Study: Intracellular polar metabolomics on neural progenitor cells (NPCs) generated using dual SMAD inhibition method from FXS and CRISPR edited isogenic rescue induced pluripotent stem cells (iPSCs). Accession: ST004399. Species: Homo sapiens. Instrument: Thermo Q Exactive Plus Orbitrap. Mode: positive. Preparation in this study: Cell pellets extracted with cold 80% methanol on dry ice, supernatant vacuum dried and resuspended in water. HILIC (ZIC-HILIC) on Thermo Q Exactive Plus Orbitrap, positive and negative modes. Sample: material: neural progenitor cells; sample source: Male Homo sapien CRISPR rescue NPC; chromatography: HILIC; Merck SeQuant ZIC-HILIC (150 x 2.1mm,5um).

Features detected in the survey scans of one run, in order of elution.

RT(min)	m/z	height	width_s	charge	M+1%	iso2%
4.33	168.149	7.8e4	24	-	-	-
4.36	176.037	1.2e5	24	-	-	-
4.36	213.159	7.9e4	36	-	-	-
4.36	119.118	7.3e4	30	-	-	-
4.36	164.118	6.0e4	10	-	-	-
4.38	91.054	2.7e5	10	-	-	-
4.38	160.097	2.6e5	37	-	-	-
4.38	220.097	2.1e5	11	-	-	-
4.38	180.102	9.0e4	83	-	-	-
4.38	207.124	7.4e4	31	-	-	-
4.38	116.090	5.6e4	11	-	-	-
4.40	141.102	7.6e5	127	-	-	-
4.40	73.077	5.8e5	92	-	-	-
4.40	166.097	5.8e5	163	-	-	-
4.40	220.132	4.8e5	24	-	-	-
4.40	201.123	3.2e5	136	-	-	-
4.40	220.143	1.7e5	20	-	-	-
4.40	169.072	1.7e5	84	-	-	-
4.40	236.035	1.7e5	21	-	-	-
4.40	220.153	1.7e5	20	-	-	-
4.40	138.055	1.5e5	70	-	-	-
4.40	320.077	1.4e5	19	-	-	-
4.40	175.097	1.3e5	33	-	-	-
4.40	251.069	1.2e5	24	-	-	-
4.40	179.081	1.1e5	71	-	-	-
4.40	154.086	1.1e5	87	-	-	-
4.40	149.082	1.1e5	23	-	-	-
4.40	249.144	1.0e5	92	-	-	-
4.40	190.097	1.0e5	82	-	-	-
4.40	150.103	1.0e5	94	-	-	-
4.40	190.050	9.8e4	19	-	-	-
4.40	158.117	9.4e4	50	-	-	-
4.40	313.176	8.8e4	19	-	-	-
4.40	462.214	8.6e4	10	-	-	-
4.40	113.060	8.5e4	16	-	-	-
4.40	115.050	7.7e4	82	-	-	-
4.40	245.149	7.3e4	26	-	-	-
4.40	245.113	6.4e4	36	-	-	-
4.40	161.071	5.7e4	10	-	-	-
4.43	221.115	6.5e5	20	1	17	-
